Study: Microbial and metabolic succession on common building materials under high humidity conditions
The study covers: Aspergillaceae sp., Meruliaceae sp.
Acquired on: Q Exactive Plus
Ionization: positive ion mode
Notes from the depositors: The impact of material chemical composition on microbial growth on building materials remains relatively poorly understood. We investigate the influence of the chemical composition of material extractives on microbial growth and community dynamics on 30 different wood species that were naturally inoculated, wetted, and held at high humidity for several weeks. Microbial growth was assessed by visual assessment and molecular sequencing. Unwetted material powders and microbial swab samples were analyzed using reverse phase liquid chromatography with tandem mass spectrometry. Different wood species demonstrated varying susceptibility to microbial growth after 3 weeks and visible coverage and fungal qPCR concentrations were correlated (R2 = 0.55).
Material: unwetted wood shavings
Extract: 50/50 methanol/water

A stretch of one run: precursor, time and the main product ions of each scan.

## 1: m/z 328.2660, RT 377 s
286.2196; 11.4
117.0729; 13.1
98.9840; 79.2
93.0364; 10.5
75.0260; 100.0

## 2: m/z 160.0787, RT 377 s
141.9585; 13.5
136.0424; 7.6
133.0648; 7.6
127.9792; 7.6
118.0318; 41.0
113.9636; 100.0
97.9687; 21.7
92.0525; 20.6
75.0260; 24.8
74.0420; 4.7
72.9371; 13.2
56.9424; 6.8

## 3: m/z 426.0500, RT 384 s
343.9978; 14.8
316.0017; 10.3
246.9923; 100.0
237.9553; 12.1
223.9762; 46.9

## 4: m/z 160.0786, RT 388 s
141.9584; 11.9
136.0424; 6.5
133.0646; 7.1
127.9792; 7.7
118.0317; 36.0
113.9636; 100.0
97.9686; 21.4
92.0525; 21.0
75.0260; 24.5
72.9371; 13.6
56.9425; 6.7

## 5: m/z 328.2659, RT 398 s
286.2192; 13.2
264.8716; 4.1
246.8619; 9.0
117.0726; 12.1
98.9840; 55.4
93.0363; 7.6
75.0260; 100.0

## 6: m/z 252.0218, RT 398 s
234.0112; 22.0
233.0076; 100.0
163.0750; 7.7
161.0229; 22.6
149.0232; 30.4
120.0568; 36.6

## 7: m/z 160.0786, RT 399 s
141.9585; 12.5
136.0423; 8.3
133.0647; 7.6
127.9792; 7.1
118.0318; 40.9
113.9636; 100.0
97.9687; 21.8
92.0525; 22.2
75.0260; 26.4
74.0419; 4.4
72.9371; 11.3
56.9425; 6.0

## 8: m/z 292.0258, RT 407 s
239.0707; 20.0
238.9994; 8.9
229.0860; 28.9
226.9632; 5.5
163.0379; 6.1
158.0872; 5.4
157.0832; 90.2
147.0436; 21.7
139.0391; 8.9
135.0439; 32.2
123.0437; 100.0
119.0490; 55.5
107.0490; 32.3
95.0489; 6.4

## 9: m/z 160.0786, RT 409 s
141.9585; 12.4
136.0423; 9.9
133.0646; 7.9
127.9791; 6.4
118.0317; 56.7
113.9636; 100.0
97.9686; 24.8
92.0525; 28.1
75.0260; 36.1
74.0420; 6.1
72.9370; 12.8
56.9424; 8.1

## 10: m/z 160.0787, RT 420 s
141.9585; 12.2
136.0424; 9.4
133.0647; 7.8
127.9792; 6.7
118.0317; 52.8
113.9636; 100.0
97.9687; 20.5
92.0525; 27.6
75.0260; 34.0
74.0420; 4.9
72.9371; 12.6
56.9424; 7.0

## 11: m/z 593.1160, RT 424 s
386.0253; 39.6
312.0275; 21.4
311.0207; 100.0
310.0131; 34.6
299.0217; 37.5
298.0137; 26.5
295.9973; 51.9
291.0162; 21.1
283.9967; 34.1
257.0101; 93.8
241.9876; 50.3
234.9901; 24.2
200.9842; 20.7
185.0808; 21.9

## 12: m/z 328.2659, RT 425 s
286.2191; 12.6
185.0802; 29.8
117.0726; 14.2
112.9907; 14.5
98.9839; 53.6
93.0364; 8.4
75.0259; 100.0

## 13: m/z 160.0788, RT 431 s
141.9585; 8.7
136.0422; 18.2
133.0646; 10.3
127.9790; 4.5
118.0317; 100.0
114.0911; 9.3
113.9635; 73.9
97.9686; 25.4
93.0366; 4.6
92.0524; 55.9
75.0260; 60.7
74.0419; 12.5
72.9370; 10.0
56.9424; 5.9

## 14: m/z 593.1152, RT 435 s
401.0538; 19.8
386.0284; 34.7
325.0354; 20.5
311.0204; 100.0
310.0132; 27.9
299.0198; 35.7
298.0121; 33.0
295.9974; 51.8
291.0163; 20.8
283.9977; 24.6
257.0104; 70.0
241.9869; 34.9
234.9905; 18.8
185.0807; 20.3

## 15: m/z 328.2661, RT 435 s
304.2305; 9.5
286.2185; 13.6
185.0805; 29.9
185.0116; 5.7
117.0729; 14.6
112.9907; 16.3
110.9753; 5.6
98.9841; 57.2
93.0366; 8.7
75.0260; 100.0

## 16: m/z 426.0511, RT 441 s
345.0035; 4.9
343.9963; 36.2
325.9874; 11.0
316.0026; 11.5
246.9923; 100.0
241.9878; 4.2
237.9924; 4.6
237.9577; 5.3
233.9853; 11.5
232.9769; 18.2
223.9764; 68.3
210.9692; 13.3
167.0704; 4.2

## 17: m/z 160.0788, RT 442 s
141.9586; 13.4
136.0423; 14.4
133.0647; 9.1
127.9794; 6.8
118.0318; 80.3
113.9636; 100.0
97.9687; 23.9
92.0525; 39.9
75.0260; 55.8
74.0420; 10.2
72.9371; 14.3
56.9425; 6.9

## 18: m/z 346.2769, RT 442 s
304.2299; 28.6
287.2219; 6.5
286.2192; 57.0
242.2288; 4.1
230.2116; 4.3
185.0807; 73.4
154.0625; 4.9
153.0545; 31.9
125.0597; 4.5
117.0729; 16.7
93.0366; 10.4
89.0416; 5.0
75.0260; 100.0

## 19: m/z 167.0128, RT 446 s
149.0442; 5.4
149.0233; 12.9
142.9669; 9.2
126.9719; 11.0
125.9856; 4.5
125.9641; 4.4
124.9563; 8.6
111.0204; 7.7
108.9615; 7.7
105.9627; 6.8
85.9452; 4.7
84.9596; 100.0
73.0647; 28.8
59.0493; 10.5

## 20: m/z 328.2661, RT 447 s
304.2307; 6.2
286.2189; 13.4
117.0728; 14.7
98.9841; 61.4
93.0366; 6.9
75.0260; 100.0

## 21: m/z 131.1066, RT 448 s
127.9793; 6.2
115.9639; 48.7
113.9635; 100.0
93.0366; 4.3
88.0041; 29.7
84.0806; 13.8
78.9988; 22.3
77.9986; 6.3
75.0260; 47.9
73.0647; 17.8
72.9370; 61.7

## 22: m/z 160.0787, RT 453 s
160.0792; 4.0
141.9586; 11.7
136.0423; 18.6
133.0645; 10.8
127.9793; 6.6
118.0318; 93.8
113.9636; 100.0
97.9687; 27.4
93.0365; 5.7
92.0525; 47.9
75.0260; 61.1
74.0420; 10.2
72.9370; 14.7
56.9425; 8.9

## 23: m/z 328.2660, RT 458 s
304.2306; 7.7
286.2203; 13.2
246.8619; 9.4
117.0729; 17.5
98.9840; 77.1
93.0366; 11.7
75.0260; 100.0

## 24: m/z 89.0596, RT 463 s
89.0592; 8.2
72.0806; 5.5
72.0441; 28.2
70.0649; 27.4
61.0286; 100.0

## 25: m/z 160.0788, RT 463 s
141.9586; 11.2
136.0424; 19.2
133.0646; 12.1
127.9792; 6.9
118.0318; 100.0
114.0912; 5.2
113.9636; 87.6
97.9687; 20.1
93.0365; 5.0
92.0525; 53.6
75.0260; 62.6
74.0420; 10.6
72.9371; 11.9
56.9424; 6.8

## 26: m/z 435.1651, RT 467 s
275.7397; 8.0
217.0857; 100.0
167.0703; 15.0
157.0836; 61.0
151.0388; 8.1
98.9840; 14.6
79.0864; 6.4
79.0320; 5.7
64.0348; 5.4

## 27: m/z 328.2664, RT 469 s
286.2197; 13.3
246.8631; 5.6
117.0730; 17.7
98.9840; 81.8
93.0365; 5.9
75.0260; 100.0

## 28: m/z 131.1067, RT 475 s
127.9793; 10.6
115.9641; 48.0
113.9637; 100.0
93.0367; 4.4
88.0042; 29.0
87.0040; 7.4
84.0808; 10.7
78.9989; 21.7
77.9988; 10.0
75.0261; 40.1
73.0648; 15.2
72.9371; 40.7

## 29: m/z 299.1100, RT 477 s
299.1100; 100.0
191.0701; 20.1
181.0501; 34.7
151.0386; 25.2
121.0648; 13.0
95.0489; 14.6
79.9011; 13.4
51.9162; 10.8

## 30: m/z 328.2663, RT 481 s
286.2181; 13.8
117.0729; 12.6
98.9841; 69.3
93.0364; 4.3
75.0260; 100.0

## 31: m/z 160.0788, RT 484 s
141.9584; 6.9
136.0424; 20.6
133.0646; 9.6
127.9793; 4.4
118.0318; 100.0
114.0913; 5.6
113.9636; 60.5
97.9688; 11.3
93.0367; 6.0
92.0525; 52.2
89.0418; 4.3
75.0260; 65.9
74.0420; 11.2
72.9371; 6.9

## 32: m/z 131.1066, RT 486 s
127.9791; 9.2
115.9640; 47.1
113.9637; 100.0
88.0042; 24.1
87.0040; 7.0
84.0807; 12.0
78.9989; 17.8
77.9987; 7.9
75.0261; 36.5
73.0647; 12.7
72.9371; 31.3

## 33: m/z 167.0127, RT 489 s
149.0449; 5.8
149.0235; 6.6
142.9669; 9.6
126.9719; 10.2
125.9861; 6.2
125.9642; 5.4
124.9563; 9.9
111.0206; 7.8
108.9615; 8.7
105.9629; 4.9
84.9596; 100.0
73.0648; 28.5
59.0494; 11.5

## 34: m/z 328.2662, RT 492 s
304.2286; 4.1
286.2191; 11.6
150.0674; 4.4
137.0595; 10.3
117.0728; 13.4
98.9839; 65.0
89.0415; 4.7
75.0260; 100.0

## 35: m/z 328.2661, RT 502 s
304.2290; 5.7
297.0754; 5.7
286.2197; 5.5
215.0337; 5.0
162.0673; 5.3
137.0594; 5.4
117.0728; 13.3
98.9840; 66.2
93.0366; 4.8
75.0260; 100.0

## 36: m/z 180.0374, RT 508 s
155.0700; 41.5
141.9584; 5.8
140.0466; 29.1
123.0438; 73.4
113.9635; 15.7
97.9686; 4.6
95.0490; 100.0
77.0384; 17.9

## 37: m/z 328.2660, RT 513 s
286.2205; 15.9
117.0730; 10.5
98.9840; 62.2
93.0368; 5.3
75.0260; 100.0

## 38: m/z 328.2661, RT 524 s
311.0909; 23.5
286.2188; 18.3
279.0649; 5.7
117.0727; 15.0
98.9841; 71.5
75.0260; 100.0

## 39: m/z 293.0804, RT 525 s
293.0806; 100.0
214.0550; 2.0
205.0505; 0.8
199.0502; 0.8
198.0417; 0.7
157.0495; 14.4
129.0181; 2.3
115.0389; 3.7

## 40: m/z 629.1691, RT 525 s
614.5567; 5.0
250.1162; 16.1
249.1119; 100.0
219.1720; 5.3
192.1751; 4.2
179.0738; 4.4
167.0703; 16.4
161.0608; 4.4
137.0598; 20.4
98.0584; 4.0

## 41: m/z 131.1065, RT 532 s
127.9791; 10.0
115.9640; 41.7
113.9636; 100.0
103.0540; 4.6
98.9612; 4.6
89.0595; 4.5
88.0041; 21.7
87.0039; 9.2
84.0807; 10.1
78.9989; 18.0
77.9986; 12.4
75.0260; 24.2
73.0648; 10.4
72.9371; 16.0

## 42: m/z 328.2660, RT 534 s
311.0917; 4.9
286.2206; 14.4
137.0590; 4.7
117.0727; 17.4
98.9842; 84.9
93.0366; 5.8
75.0261; 100.0

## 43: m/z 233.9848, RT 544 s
217.1066; 100.0
210.9682; 15.5
199.0970; 7.0
189.0208; 6.1
181.0034; 12.3
173.0806; 54.2
171.9983; 8.4
155.0700; 34.9
111.0437; 24.3
100.1117; 11.4

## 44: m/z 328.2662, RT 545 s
304.2300; 6.6
287.2231; 4.2
286.2192; 5.3
117.0728; 17.4
98.9840; 75.0
93.0366; 5.5
75.0260; 100.0

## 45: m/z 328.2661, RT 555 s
311.0917; 7.8
304.2296; 6.1
286.2191; 16.2
279.0659; 5.1
117.0734; 8.2
98.9840; 78.4
93.0365; 8.3
75.0260; 100.0

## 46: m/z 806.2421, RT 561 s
375.0869; 6.5
271.0605; 14.4
269.0791; 11.9
255.0647; 37.3
245.0804; 15.6
243.0648; 69.2
231.0650; 97.1
215.0698; 45.2
163.0388; 58.1
139.0389; 32.1
137.0233; 9.9
135.0437; 45.2
123.0439; 100.0
111.0440; 8.6

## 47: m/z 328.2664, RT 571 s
311.0542; 12.0
286.2198; 16.9
163.0756; 12.6
137.0595; 33.2
137.0231; 6.8
133.0646; 6.6
117.0731; 6.4
98.9840; 72.0
75.0260; 100.0

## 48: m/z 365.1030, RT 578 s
344.1175; 6.6
256.0696; 9.3
255.0649; 100.0
227.0711; 6.7
186.2226; 5.4
169.1583; 11.1
168.0738; 21.9
167.0700; 40.7
151.0387; 8.1
137.0587; 7.8
124.0114; 5.5
123.0439; 22.0
105.9048; 5.8

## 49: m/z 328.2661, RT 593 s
286.2196; 13.3
138.0266; 20.6
137.0597; 14.0
137.0232; 100.0
117.0730; 11.4
98.9840; 34.2
75.0260; 72.9

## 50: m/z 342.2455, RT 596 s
339.7016; 6.8
311.0914; 9.1
301.1397; 8.5
301.1004; 7.0
163.0748; 24.0
151.0386; 32.5
137.0596; 34.8
137.0229; 8.4
117.0726; 28.0
113.9636; 8.8
108.9455; 6.3
105.0332; 15.8
75.0260; 100.0

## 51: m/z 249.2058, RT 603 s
176.1192; 9.8
162.0993; 7.0
161.0959; 100.0
160.1242; 9.1
133.1011; 4.3
118.0774; 25.7
59.0493; 39.7

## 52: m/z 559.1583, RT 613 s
408.4490; 5.9
289.1060; 10.5
281.2167; 4.8
271.0601; 20.9
256.9084; 5.0
243.0646; 72.9
215.0696; 52.0
211.0607; 5.4
208.8519; 4.5
183.0653; 48.6
137.0229; 32.4
114.0430; 4.1
107.0490; 100.0

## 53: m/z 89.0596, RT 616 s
72.0806; 17.7
72.0441; 100.0
70.0649; 78.9
61.0284; 37.6

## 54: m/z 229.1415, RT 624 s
229.1405; 100.0
189.0210; 11.7
147.9519; 9.3
147.1169; 10.3
145.9545; 13.5
119.9749; 8.6
109.1008; 9.6
108.0445; 8.6
103.9622; 7.3
101.9646; 13.0
81.0699; 11.7
67.0543; 8.1
58.0653; 8.2
57.0700; 7.0

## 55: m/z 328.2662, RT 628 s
304.2289; 6.6
286.2192; 14.5
229.1952; 4.1
117.0729; 14.3
98.9840; 38.5
93.0366; 7.2
75.0260; 100.0

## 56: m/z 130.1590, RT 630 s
130.1589; 6.7
127.9791; 9.3
113.9635; 100.0
112.9666; 9.8
111.9681; 4.7
87.0039; 8.5
77.9986; 12.9
72.9370; 4.9
68.9934; 4.4

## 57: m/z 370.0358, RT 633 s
329.2076; 4.4
329.0128; 18.8
303.0314; 14.9
301.0157; 6.1
286.0235; 4.3
285.0204; 100.0

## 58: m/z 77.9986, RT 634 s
70.1269; 5.8
63.9979; 100.0
62.7507; 5.3
61.0107; 37.0
52.5087; 5.3

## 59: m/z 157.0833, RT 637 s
157.0833; 100.0
116.9630; 3.7
116.0702; 6.6
115.9639; 68.9
113.9632; 12.6
112.0753; 3.0
102.0912; 20.8
97.0648; 3.0
75.0257; 9.0
74.9374; 16.0
72.9369; 3.4
69.0696; 3.2
59.0492; 3.3

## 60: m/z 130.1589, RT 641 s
130.1588; 5.5
127.9791; 10.8
113.9635; 100.0
112.9666; 7.4
111.9682; 4.9
87.0039; 7.9
77.9986; 13.3
72.9370; 4.5
68.9934; 4.1
